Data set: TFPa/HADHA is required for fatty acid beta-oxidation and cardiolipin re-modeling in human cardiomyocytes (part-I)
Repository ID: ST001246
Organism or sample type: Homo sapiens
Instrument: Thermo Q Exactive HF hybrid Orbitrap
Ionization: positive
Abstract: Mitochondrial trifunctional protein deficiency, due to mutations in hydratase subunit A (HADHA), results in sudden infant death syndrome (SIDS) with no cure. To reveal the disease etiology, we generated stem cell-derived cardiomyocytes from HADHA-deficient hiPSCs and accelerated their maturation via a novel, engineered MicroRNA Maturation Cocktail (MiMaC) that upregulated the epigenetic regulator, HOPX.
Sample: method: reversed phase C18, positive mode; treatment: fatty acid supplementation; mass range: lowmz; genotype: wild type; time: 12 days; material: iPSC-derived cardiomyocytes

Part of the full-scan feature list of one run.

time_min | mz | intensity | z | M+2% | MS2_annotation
5.50 | 794.568 | 8.6e6 | 1 | 14 | C45H81NO8P+
5.50 | 520.508 | 5.8e6 | - | - | Cer 34:1;O2, C34H67NO3 [M+H-H2O]+
5.52 | 490.425 | 3.2e7 | 1 | 7 | alpha-TOCHOPHERYL ACETATE, C31H52O3 [M+NH4]+
5.52 | 560.503 | 3.8e6 | 1 | 5 |
5.52 | 794.605 | 2.9e7 | 1 | - | PC O-38:5, C46H84NO7P [M+H]+
5.52 | 473.399 | 6.3e6 | 1 | 6 |
5.55 | 786.601 | 5.6e8 | 1 | 14 | C44H85NO8P+
5.55 | 808.582 | 1.0e7 | 1 | - |
5.55 | 726.543 | 6.9e6 | 1 | 14 |
5.55 | 196.647 | 6.0e6 | 2 | - |
5.55 | 768.590 | 5.2e6 | 1 | - |
5.55 | 196.652 | 3.4e6 | - | - |
5.55 | 196.897 | 2.8e6 | - | - |
5.56 | 718.539 | 2.8e7 | 1 | 11 | PE 34:1, C39H76NO8P [M+H]+
5.56 | 813.619 | 1.6e7 | 1 | 6 |
5.59 | 738.544 | 4.0e6 | 1 | - | C42H76NO7P [M+H]+
5.60 | 820.621 | 1.1e7 | 1 | - | C48H86NO7P [M+H]+
5.61 | 149.023 | 1.9e7 | - | - | C8H5O3+
5.61 | 768.554 | 2.6e8 | 1 | 13 |
5.61 | 718.575 | 1.3e8 | 1 | - | C40H80NO7P [M+H]+
5.61 | 192.135 | 2.7e6 | 2 | - |
5.63 | 149.023 | 1.7e7 | - | - | C8H5O3+
5.63 | 748.585 | 4.4e6 | 1 | 13 | PC 33:0, C41H82NO8P [M+H]+
5.64 | 796.621 | 3.3e7 | 1 | 13 |
5.64 | 744.555 | 3.0e7 | 1 | 13 |
5.64 | 794.569 | 8.3e6 | 1 | 12 | C45H80NO8P [M+H]+
5.65 | 149.023 | 1.7e7 | - | - | C8H5O3+
5.66 | 744.590 | 1.3e8 | 1 | - |
5.67 | 822.637 | 7.4e6 | - | - | PC O-40:5, C48H88NO7P [M+H]+
5.67 | 766.572 | 3.7e6 | 1 | - |
5.69 | 742.573 | 2.7e6 | 1 | - |
5.70 | 720.590 | 1.3e8 | 1 | 11 | C40H83NO7P+
5.70 | 823.641 | 3.5e6 | 1 | - |
5.71 | 812.616 | 9.8e7 | 1 | 14 | C46H87NO8P+
5.71 | 794.606 | 7.0e7 | 1 | - | C46H84NO7P [M+H]+
5.71 | 774.601 | 9.8e6 | 1 | 11 |
5.71 | 624.640 | 7.2e6 | - | - |
5.71 | 638.656 | 3.1e6 | 1 | - |
5.71 | 539.542 | 2.9e6 | - | - |
5.73 | 537.535 | 3.9e7 | 1 | - |
5.73 | 625.644 | 2.9e6 | - | - |
5.74 | 752.559 | 1.2e8 | 1 | 13 |
5.74 | 770.605 | 3.1e7 | 1 | - |
5.74 | 820.621 | 4.8e6 | 1 | - | C48H86NO7P [M+H]+
5.74 | 726.544 | 4.6e6 | 1 | 13 |
5.75 | 746.606 | 2.0e8 | 1 | 12 |
5.75 | 842.591 | 6.2e6 | 1 | 15 | PS 40:3, C46H84NO10P [M+H]+
5.75 | 774.540 | 3.0e6 | 1 | - |
5.75 | 853.378 | 3.6e6 | 1 | 17 |
5.78 | 778.574 | 8.6e6 | 1 | 15 | C45H80NO7P [M+H]+
5.78 | 768.588 | 4.1e6 | 1 | - |
5.79 | 149.023 | 2.0e7 | - | - | C8H5O3+
5.83 | 796.622 | 3.8e7 | 1 | 14 |
5.83 | 750.558 | 1.9e7 | 1 | - |
5.83 | 772.621 | 1.3e7 | 1 | 12 | PC O-36:2, C44H86NO7P [M+H]+
5.83 | 764.574 | 8.7e6 | 1 | 15 |
5.83 | 534.524 | 5.7e6 | 1 | - | Cer 35:1;O2, C35H69NO3 [M+H-H2O]+
5.83 | 574.517 | 4.8e6 | 1 | 8 |
5.83 | 676.528 | 4.6e6 | 1 | - | C37H74NO7P [M+H]+
5.83 | 818.603 | 2.8e6 | 1 | - |
5.83 | 663.454 | 2.5e7 | 1 | 12 |
5.83 | 552.535 | 1.8e7 | 1 | 8 | Cer 35:1;O2, C35H69NO3 [M+H]+
5.83 | 680.481 | 1.2e7 | 1 | 12 |
5.83 | 708.513 | 4.4e6 | 1 | 14 |
5.85 | 822.637 | 2.5e6 | 1 | 18 |
5.87 | 149.023 | 2.8e7 | - | - | C8H5O3+
5.87 | 724.525 | 3.8e6 | 1 | - |
5.87 | 702.543 | 5.3e7 | 1 | 10 | C39H77NO7P+
5.87 | 770.569 | 1.3e7 | 1 | 13 | C43H81NO8P+
5.90 | 838.632 | 4.3e7 | 1 | 15 |
5.90 | 814.622 | 2.8e6 | 1 | - |
5.92 | 752.559 | 1.9e8 | 1 | 12 |
5.92 | 759.637 | 5.3e7 | 1 | 12 | C43H87N2O6P [M+H]+
5.92 | 812.616 | 1.7e7 | 1 | - | C46H87NO8P+
5.92 | 778.574 | 1.3e7 | 1 | 16 |
5.92 | 785.653 | 9.8e6 | 1 | 15 | SM 40:2;O2, C45H89N2O6P [M+H]+
5.92 | 774.540 | 3.8e6 | - | - |
5.93 | 729.562 | 9.6e6 | - | - |
5.95 | 762.601 | 2.0e8 | 1 | 12 | PC 34:0, C42H84NO8P [M+H]+
5.95 | 728.559 | 2.1e7 | - | - | C41H78NO7P [M+H]+
5.95 | 730.566 | 2.6e6 | - | - |
5.95 | 551.551 | 2.6e6 | 1 | - |
5.96 | 149.023 | 1.9e7 | - | - | C8H5O3+
5.97 | 784.583 | 5.3e6 | 1 | - | C42H84NNaO8P+
5.99 | 811.668 | 3.0e7 | 1 | 13 | SM 42:3;O2, C47H91N2O6P [M+H]+
5.99 | 796.621 | 8.5e6 | 1 | - |
5.99 | 833.651 | 2.4e6 | 1 | 14 | C47H91N2O6P [M+Na]+
6.02 | 810.598 | 1.5e7 | 1 | - | C44H86NNaO8P+
6.02 | 788.617 | 4.1e8 | 1 | 13 | C44H87NO8P+
6.02 | 197.150 | 4.2e6 | 2 | - |
6.02 | 197.156 | 2.7e6 | 2 | - |
6.08 | 796.584 | 2.2e7 | 1 | 14 | C45H83NO8P+
6.08 | 551.551 | 4.7e6 | 1 | 7 |
6.09 | 814.632 | 3.2e7 | 1 | 14 | C46H88NO8P [M+H]+
6.09 | 149.023 | 2.8e7 | - | - | C8H5O3+
6.09 | 770.569 | 1.8e7 | 1 | 12 | PE 38:3, C43H80NO8P [M+H]+
6.09 | 798.636 | 7.7e6 | 1 | 15 | PC O-38:3, C46H88NO7P [M+H]+
6.09 | 818.563 | 2.4e6 | 1 | 12 |
6.13 | 720.554 | 1.6e7 | 1 | 11 | PE 34:0, C39H78NO8P [M+H]+
6.13 | 634.540 | 7.1e6 | 1 | 10 |
6.13 | 639.496 | 4.3e6 | 1 | 11 |
6.13 | 742.536 | 2.7e6 | 1 | 10 |
6.15 | 824.651 | 2.9e6 | - | - |
6.16 | 566.551 | 1.2e7 | 1 | 8 | Cer 36:1;O2, C36H71NO3 [M+H]+
6.16 | 822.637 | 4.7e6 | - | - |
6.16 | 588.533 | 4.6e6 | 1 | 8 |
6.17 | 548.540 | 3.9e6 | 1 | 9 | Cer 36:1;O2, C36H71NO3 [M+H-H2O]+
6.18 | 141.000 | 3.1e6 | - | - |
6.19 | 823.640 | 2.7e6 | - | - |
6.19 | 149.023 | 2.2e7 | - | - | C8H5O3+
6.20 | 660.556 | 4.5e6 | 1 | - | DG 38:5, C41H70O5 [M+NH4]+
6.21 | 746.570 | 4.8e7 | 1 | 12 |
6.21 | 754.574 | 1.5e7 | 1 | 13 | C43H81NO7P+
6.23 | 149.023 | 3.1e7 | 1 | - | C8H5O3+
6.23 | 768.551 | 5.7e6 | 1 | - |
6.23 | 799.670 | 3.2e6 | 1 | 17 | C46H92N2O6P+
6.23 | 840.648 | 2.6e6 | 1 | 16 |
6.23 | 550.556 | 2.4e6 | 1 | 9 |
6.24 | 746.606 | 5.8e6 | 1 | - |
6.24 | 831.695 | 4.3e6 | 1 | 15 |
6.24 | 772.585 | 3.3e6 | 1 | 12 |
6.25 | 149.023 | 2.4e7 | - | - | C8H5O3+
6.25 | 610.541 | 9.3e6 | 1 | 9 |
6.26 | 615.496 | 7.2e6 | 1 | 11 |
6.32 | 641.512 | 3.3e6 | 1 | 10 |
6.32 | 324.217 | 3.3e6 | 1 | 2 | C18H30NO4+
6.33 | 636.556 | 3.7e6 | 1 | - | DG 36:3, C39H70O5 [M+NH4]+
6.34 | 772.621 | 5.0e6 | 1 | - | PC O-36:2, C44H86NO7P [M+H]+
6.35 | 770.603 | 2.3e6 | 1 | - |
6.36 | 748.621 | 2.3e7 | 1 | 11 | C42H87NO7P+
6.36 | 840.648 | 5.6e6 | 1 | 17 |
6.38 | 780.590 | 2.1e7 | 1 | 13 |
6.39 | 802.572 | 4.3e6 | 1 | - |
6.39 | 774.637 | 3.3e6 | 1 | 13 | C44H88NO7P [M+H]+
6.39 | 754.574 | 2.3e6 | 1 | - | C43H80NO7P [M+H]+
6.39 | 652.671 | 2.6e7 | 1 | 11 |
6.39 | 666.687 | 1.1e7 | 1 | 12 |
6.41 | 565.567 | 8.8e7 | 1 | 8 | C36H73N2O2+
6.41 | 610.625 | 5.5e6 | 1 | 10 |
6.41 | 163.133 | 3.0e6 | - | - |
6.42 | 587.548 | 8.5e6 | 1 | 8 |
6.46 | 301.141 | 6.8e6 | 1 | - |
6.47 | 704.559 | 3.2e6 | 1 | - | C39H79NO7P+
6.50 | 149.023 | 2.2e7 | - | - | C8H5O3+
6.54 | 730.575 | 1.0e7 | 1 | 13 | C41H80NO7P [M+H]+
6.55 | 813.685 | 1.6e8 | 1 | 15 | C47H94N2O6P+
6.55 | 835.666 | 1.5e7 | - | - | C47H93N2NaO6P+
6.55 | 798.601 | 5.0e6 | 1 | 15 | C45H85NO8P+
6.57 | 787.669 | 6.3e7 | 1 | 14 |
6.57 | 836.670 | 7.7e6 | - | - |
6.58 | 790.632 | 2.4e6 | 1 | 15 | PC 36:0, C44H88NO8P [M+H]+
6.59 | 809.651 | 7.0e6 | 1 | 12 |
6.61 | 816.648 | 4.1e6 | 1 | 12 | PC 38:1, C46H90NO8P [M+H]+
6.61 | 163.133 | 3.3e6 | - | - |
6.66 | 548.504 | 3.9e7 | 1 | 8 | C35H66NO3+
6.66 | 576.536 | 3.0e6 | 1 | 11 |
6.66 | 475.415 | 2.9e6 | 1 | 6 |
6.72 | 149.023 | 2.8e7 | 1 | - | C8H5O3+
6.72 | 131.162 | 2.4e6 | - | - |
6.73 | 591.496 | 8.6e6 | 1 | 8 |
6.73 | 579.582 | 6.0e6 | 1 | 9 |
6.73 | 586.541 | 4.0e6 | 1 | 10 | DG 32:0, C35H68O5 [M+NH4]+
6.78 | 163.133 | 3.1e6 | - | - |
6.78 | 131.162 | 2.3e6 | - | - |
6.79 | 149.023 | 2.5e7 | - | - | C8H5O3+
6.80 | 662.572 | 1.8e7 | 1 | 10 | DG 38:4, C41H72O5 [M+NH4]+
6.80 | 667.527 | 1.6e7 | 1 | 11 |
6.80 | 612.556 | 7.8e6 | 1 | 8 | DG 34:1, C37H70O5 [M+NH4]+
6.80 | 617.512 | 7.3e6 | 1 | - | C37H70NaO5+
6.85 | 638.572 | 3.5e6 | 1 | - | DG 36:2, C39H72O5 [M+NH4]+
6.86 | 643.527 | 3.5e6 | 1 | 12 |
6.86 | 782.606 | 3.4e6 | 1 | 16 | C45H84NO7P [M+H]+
6.91 | 149.023 | 2.1e7 | - | - | C8H5O3+
6.93 | 646.613 | 3.6e6 | 1 | 11 | Cer 42:3;O2, C42H79NO3 [M+H]+
6.93 | 668.595 | 3.5e6 | 1 | 11 |
6.94 | 149.023 | 2.3e7 | - | - | C8H5O3+
6.94 | 131.162 | 2.5e6 | - | - |
7.02 | 141.000 | 3.2e6 | 1 | - |
7.02 | 149.023 | 2.3e7 | - | - | C8H5O3+
7.08 | 593.598 | 6.3e7 | 1 | 9 |
7.08 | 680.703 | 1.6e7 | 1 | 13 |
7.08 | 615.580 | 1.3e7 | 1 | 9 |
7.08 | 694.719 | 7.1e6 | 1 | 13 |
7.08 | 638.657 | 3.5e6 | 1 | 11 |
7.10 | 149.023 | 2.1e7 | - | - | C8H5O3+
7.14 | 131.162 | 2.4e6 | - | - |
7.14 | 150.027 | 2.4e6 | - | - |
7.18 | 163.133 | 3.3e6 | - | - |
7.19 | 269.226 | 4.2e6 | 1 | - |
7.24 | 815.700 | 2.4e7 | 1 | 15 | C47H96N2O6P+
7.24 | 837.682 | 6.6e6 | 1 | 15 |
7.24 | 131.162 | 2.5e6 | - | - |
7.25 | 149.023 | 3.2e7 | 1 | - | C8H5O3+
7.32 | 149.023 | 2.3e7 | - | - | C8H5O3+
7.35 | 149.023 | 2.5e7 | - | - | C8H5O3+
7.38 | 619.528 | 2.4e6 | 1 | 9 |
7.40 | 131.162 | 2.5e6 | - | - |
7.47 | 149.023 | 2.5e7 | - | - | C8H5O3+
7.47 | 647.459 | 8.6e6 | 1 | 10 |
7.47 | 163.133 | 3.3e6 | - | - |
7.49 | 648.629 | 1.4e7 | 1 | 10 | Cer 42:2;O2, C42H81NO3 [M+H]+
7.49 | 670.611 | 1.0e7 | 1 | 11 |
7.50 | 630.618 | 3.5e6 | 1 | - | C42H80NO2+
7.52 | 622.613 | 3.9e6 | 1 | - | Cer 40:1;O2, C40H79NO3 [M+H]+
7.53 | 644.595 | 3.5e6 | 1 | 10 |
7.57 | 131.162 | 2.6e6 | - | - |
7.66 | 149.023 | 2.7e7 | 1 | - | C8H5O3+
7.69 | 131.162 | 2.6e6 | - | - |
7.72 | 163.133 | 3.2e6 | - | - |
7.74 | 269.226 | 4.1e7 | 1 | 2 |
7.74 | 149.023 | 3.5e7 | - | - | C8H5O3+
7.77 | 413.266 | 4.7e6 | - | - |
7.77 | 150.027 | 3.2e6 | - | - |
7.84 | 149.023 | 2.7e7 | - | - | C8H5O3+
7.85 | 163.133 | 3.2e6 | - | - |
7.87 | 131.162 | 2.7e6 | - | - |
7.96 | 149.023 | 2.7e7 | 1 | - | C8H5O3+
7.97 | 141.000 | 3.6e6 | - | - |
7.97 | 163.133 | 3.2e6 | - | - |
8.05 | 131.162 | 2.7e6 | - | - |
8.09 | 149.023 | 2.5e7 | - | - | C8H5O3+
8.12 | 131.162 | 2.7e6 | - | - |
8.14 | 672.627 | 4.5e6 | 1 | 13 |
8.14 | 650.645 | 4.4e6 | 1 | 14 | Cer 42:1;O2, C42H83NO3 [M+H]+
8.16 | 149.023 | 2.5e7 | - | - | C8H5O3+
8.17 | 163.133 | 3.2e6 | - | - |
8.24 | 149.023 | 2.8e7 | - | - | C8H5O3+
8.24 | 302.144 | 3.1e6 | - | - |
8.29 | 163.133 | 3.2e6 | - | - |
8.33 | 131.162 | 2.7e6 | - | - |
8.43 | 149.023 | 2.9e7 | 1 | - | C8H5O3+
8.43 | 269.226 | 9.6e6 | 1 | 2 |
8.55 | 150.027 | 2.4e6 | 1 | - |
8.60 | 149.023 | 2.6e7 | - | - | C8H5O3+
8.64 | 149.023 | 3.5e7 | 1 | - | C8H5O3+
8.64 | 301.141 | 1.8e7 | - | - |
8.68 | 131.162 | 2.9e6 | - | - |
8.73 | 131.162 | 2.9e6 | - | - |
8.77 | 150.027 | 2.4e6 | - | - |
8.81 | 149.023 | 3.7e7 | 1 | - | C8H5O3+
8.86 | 882.733 | 1.6e7 | 1 | 22 |
8.87 | 149.023 | 2.9e7 | - | - | C8H5O3+
8.89 | 599.503 | 1.1e7 | 1 | 11 |
8.94 | 149.023 | 3.1e7 | - | - | C8H5O3+
9.00 | 149.023 | 3.1e7 | - | - | C8H5O3+
9.05 | 163.133 | 3.0e6 | - | - |
9.09 | 413.266 | 2.4e6 | 1 | - |
9.09 | 301.141 | 9.9e6 | 1 | - |
9.10 | 163.133 | 3.1e6 | - | - |
9.15 | 163.133 | 3.1e6 | - | - |
9.16 | 131.162 | 3.1e6 | - | - |
9.21 | 149.023 | 3.3e7 | 1 | - | C8H5O3+
9.24 | 599.503 | 3.7e6 | 1 | - |
9.24 | 601.519 | 2.8e6 | 1 | 9 |
9.28 | 880.718 | 2.4e7 | 1 | 23 |
9.28 | 863.691 | 5.5e6 | 1 | 23 |
9.28 | 885.673 | 3.6e6 | 1 | 20 |
9.29 | 163.133 | 3.2e6 | - | - |
9.31 | 149.023 | 3.1e7 | 1 | - | C8H5O3+
9.33 | 131.162 | 2.9e6 | - | - |
9.33 | 149.023 | 3.0e7 | 1 | - | C8H5O3+
9.38 | 149.023 | 3.3e7 | 1 | - | C8H5O3+
9.42 | 149.023 | 3.0e7 | - | - | C8H5O3+
9.42 | 301.141 | 1.1e7 | - | - |
9.44 | 131.162 | 2.9e6 | 1 | - |
9.52 | 149.023 | 3.8e7 | 1 | - | C8H5O3+
9.52 | 380.279 | 4.1e6 | - | - | C22H38NO4+
9.52 | 920.770 | 2.8e6 | 1 | 21 | TG 56:8, C59H98O6 [M+NH4]+
9.55 | 131.162 | 3.0e6 | - | - |
9.58 | 149.023 | 3.2e7 | - | - | C8H5O3+
9.62 | 896.770 | 5.6e6 | 1 | 26 | TG 54:6, C57H98O6 [M+NH4]+
9.62 | 150.027 | 2.5e6 | - | - |
9.63 | 163.133 | 3.2e6 | - | - |
9.67 | 131.162 | 3.1e6 | - | - |
9.68 | 149.023 | 3.6e7 | - | - | C8H5O3+
9.68 | 413.266 | 2.9e6 | - | - |
9.84 | 150.027 | 3.0e6 | - | - |
9.86 | 131.162 | 3.2e6 | - | - |
9.88 | 896.770 | 1.3e7 | 1 | 19 |
9.88 | 901.725 | 4.2e6 | 1 | - |
9.89 | 922.785 | 1.2e7 | 1 | 26 | TG 56:7, C59H100O6 [M+NH4]+
9.89 | 927.741 | 4.1e6 | 1 | 22 | C59H100O6 [M+Na]+
9.90 | 820.739 | 6.1e6 | 1 | 18 | TG 48:2, C51H94O6 [M+NH4]+
9.93 | 149.023 | 3.1e7 | 1 | - | C8H5O3+
9.94 | 141.000 | 3.8e6 | - | - |
9.96 | 851.710 | 2.4e6 | 1 | 18 | C53H96O6 [M+Na]+
9.97 | 149.023 | 2.9e7 | - | - | C8H5O3+
9.99 | 846.754 | 9.3e6 | 1 | 19 | TG 50:3, C53H96O6 [M+NH4]+
10.00 | 872.770 | 3.4e7 | 1 | 21 |
10.00 | 877.725 | 7.9e6 | 1 | 18 |
10.00 | 942.848 | 2.9e6 | 1 | 24 |
10.01 | 898.786 | 3.0e7 | 1 | 25 | TG 54:5, C57H100O6 [M+NH4]+
10.01 | 903.741 | 6.6e6 | 1 | 19 | C57H100O6 [M+Na]+
10.04 | 149.023 | 3.0e7 | - | - | C8H5O3+
10.06 | 948.801 | 4.7e6 | 1 | - |
10.08 | 974.817 | 3.5e6 | 1 | 31 | TG 60:9, C63H104O6 [M+NH4]+
10.12 | 131.162 | 3.2e6 | - | - |
10.14 | 149.023 | 3.9e7 | 1 | - | C8H5O3+
10.17 | 141.000 | 3.5e6 | - | - |
10.20 | 948.801 | 3.0e6 | 1 | - |
10.20 | 955.772 | 3.1e6 | 1 | 19 | C61H104O6 [M+Na]+
10.21 | 149.023 | 3.1e7 | - | - | C8H5O3+
10.22 | 950.816 | 1.4e7 | 1 | 26 | TG 58:7, C61H104O6 [M+NH4]+
10.24 | 898.786 | 4.5e7 | 1 | 22 |
10.24 | 149.023 | 3.9e7 | - | - | C8H5O3+
10.24 | 872.770 | 3.1e7 | 1 | 19 |
10.24 | 903.741 | 7.5e6 | 1 | 18 |
10.24 | 877.725 | 5.1e6 | 1 | - |
10.24 | 968.864 | 2.5e6 | 1 | 23 |
10.26 | 163.133 | 3.7e6 | - | - |
10.26 | 141.000 | 3.5e6 | 1 | - |
10.28 | 924.801 | 2.8e7 | 1 | 25 | TG 56:6, C59H102O6 [M+NH4]+
10.28 | 796.739 | 7.8e6 | 1 | 18 | TG 46:0, C49H94O6 [M+NH4]+
10.28 | 929.756 | 5.5e6 | 1 | 22 | C59H102O6 [M+Na]+
10.28 | 369.351 | 4.7e6 | 1 | 4 | C27H45+
10.28 | 976.832 | 3.8e6 | 1 | - | TG 60:8, C63H106O6 [M+NH4]+
10.28 | 666.618 | 2.9e6 | 1 | 12 |
10.29 | 827.710 | 3.2e6 | - | - | C51H96O6 [M+Na]+
10.29 | 824.761 | 3.1e6 | - | - |
10.32 | 822.754 | 1.7e7 | 1 | - | TG 48:1, C51H96O6 [M+NH4]+
10.33 | 853.725 | 8.1e6 | 1 | 22 |
10.33 | 932.863 | 2.3e6 | - | - |
10.37 | 848.770 | 9.9e7 | 1 | 19 | TG 50:2, C53H98O6 [M+NH4]+
10.38 | 874.786 | 1.4e8 | 1 | 20 |
10.38 | 879.741 | 1.0e7 | 1 | 18 |
10.38 | 944.864 | 8.7e6 | 1 | 22 |
10.38 | 918.848 | 6.7e6 | 1 | 18 |
10.38 | 958.879 | 3.1e6 | 1 | - |
10.40 | 900.801 | 7.6e7 | 1 | 23 |
10.40 | 970.879 | 4.2e6 | 1 | 24 |
10.40 | 1002.848 | 2.3e6 | 1 | 29 |
10.43 | 905.756 | 7.5e6 | 1 | 20 |
10.43 | 149.023 | 2.8e7 | - | - | C8H5O3+
10.47 | 149.023 | 3.2e7 | - | - | C8H5O3+
10.48 | 131.162 | 3.2e6 | - | - |
10.50 | 163.133 | 3.6e6 | - | - |
10.53 | 149.023 | 3.8e7 | 1 | - | C8H5O3+
10.56 | 926.817 | 3.4e7 | 1 | 24 | TG 56:5, C59H104O6 [M+NH4]+
10.56 | 931.772 | 6.1e6 | 1 | 23 | C59H104O6 [M+Na]+
10.56 | 996.895 | 2.4e6 | 1 | 28 |
10.58 | 149.023 | 3.1e7 | - | - | C8H5O3+
10.58 | 952.832 | 1.9e7 | 1 | 27 | TG 58:6, C61H106O6 [M+NH4]+
10.58 | 131.162 | 3.4e6 | - | - |
10.58 | 957.788 | 3.6e6 | 1 | 23 | C61H106NaO6+
10.59 | 979.850 | 2.5e6 | 1 | 18 |
10.62 | 301.141 | 6.5e6 | 1 | - |
10.62 | 150.027 | 2.9e6 | - | - |
10.63 | 131.162 | 3.2e6 | - | - |
10.67 | 900.801 | 1.7e7 | - | - |
10.68 | 926.817 | 3.0e7 | 1 | - | TG 56:5, C59H104O6 [M+NH4]+
10.68 | 829.725 | 3.1e6 | - | - |
10.70 | 894.848 | 5.3e6 | 1 | - |
10.70 | 978.848 | 3.6e6 | - | - | TG 60:7, C63H108O6 [M+NH4]+
10.71 | 825.773 | 3.9e7 | 1 | 6 |
10.73 | 850.786 | 2.5e8 | 1 | 19 |
10.73 | 876.801 | 2.2e8 | 1 | 21 | TG 52:2, C55H102O6 [M+NH4]+
10.73 | 824.770 | 6.9e7 | - | - |
10.73 | 369.351 | 2.2e7 | 1 | 4 | C27H45+
10.73 | 920.863 | 1.6e7 | 1 | 20 |
10.73 | 946.879 | 1.2e7 | 1 | 25 |
10.73 | 855.741 | 9.5e6 | 1 | 16 |
10.73 | 934.878 | 4.7e6 | 1 | 22 |
10.73 | 961.898 | 3.1e6 | 1 | - |
10.73 | 668.634 | 3.0e6 | 1 | 15 |
10.73 | 212.692 | 2.7e6 | 2 | - |
10.76 | 902.817 | 1.1e8 | 1 | 23 | TG 54:3, C57H104O6 [M+NH4]+
10.76 | 881.756 | 1.0e7 | 1 | 18 | C55H102O6 [M+Na]+
10.76 | 972.895 | 6.2e6 | 1 | 20 |
10.76 | 960.894 | 3.7e6 | - | - |
10.77 | 930.839 | 6.0e6 | 1 | - |
10.77 | 131.163 | 2.8e6 | - | - |
10.79 | 908.774 | 5.6e6 | 1 | - |
10.81 | 907.772 | 8.5e6 | - | - | C57H104O6 [M+Na]+
10.81 | 150.027 | 3.0e6 | - | - |
10.85 | 149.023 | 3.4e7 | - | - | C8H5O3+
10.87 | 928.832 | 1.9e7 | 1 | - | TG 56:4, C59H106O6 [M+NH4]+
10.87 | 933.788 | 4.7e6 | 1 | 24 | C59H106NaO6+
10.88 | 131.162 | 3.5e6 | - | - |
10.91 | 869.833 | 9.2e6 | 1 | 18 |
10.92 | 834.791 | 5.4e6 | 1 | 19 | C53H100O5 [M+NH4]+
10.92 | 860.807 | 3.4e6 | 1 | 22 | C55H102O5 [M+NH4]+
10.92 | 980.864 | 3.3e6 | 1 | 34 | TG 60:6, C63H110O6 [M+NH4]+
10.93 | 149.023 | 3.4e7 | 1 | - | C8H5O3+
10.93 | 954.848 | 1.2e7 | - | - | TG 58:5, C61H108O6 [M+NH4]+
10.93 | 956.855 | 3.1e6 | - | - |
10.96 | 955.851 | 8.2e6 | - | - |
10.97 | 959.804 | 3.2e6 | 1 | 24 | C61H108NaO6+
11.01 | 301.141 | 1.0e7 | 1 | 2 |
11.01 | 413.266 | 2.4e6 | - | - |
11.02 | 149.023 | 3.6e7 | - | - | C8H5O3+
11.02 | 131.162 | 3.3e6 | - | - |
11.08 | 857.757 | 3.1e6 | 1 | 23 |
11.09 | 912.838 | 2.8e6 | 1 | 23 |
11.11 | 852.801 | 4.2e7 | 1 | 17 |
11.11 | 922.879 | 3.2e6 | 1 | - |
11.11 | 149.023 | 2.9e7 | - | - | C8H5O3+
11.12 | 878.817 | 8.3e7 | 1 | 20 | TG 52:1, C55H104O6 [M+NH4]+
11.12 | 948.895 | 5.2e6 | 1 | 27 |
11.12 | 974.911 | 3.7e6 | 1 | 22 |
11.12 | 962.910 | 2.6e6 | 1 | 20 |
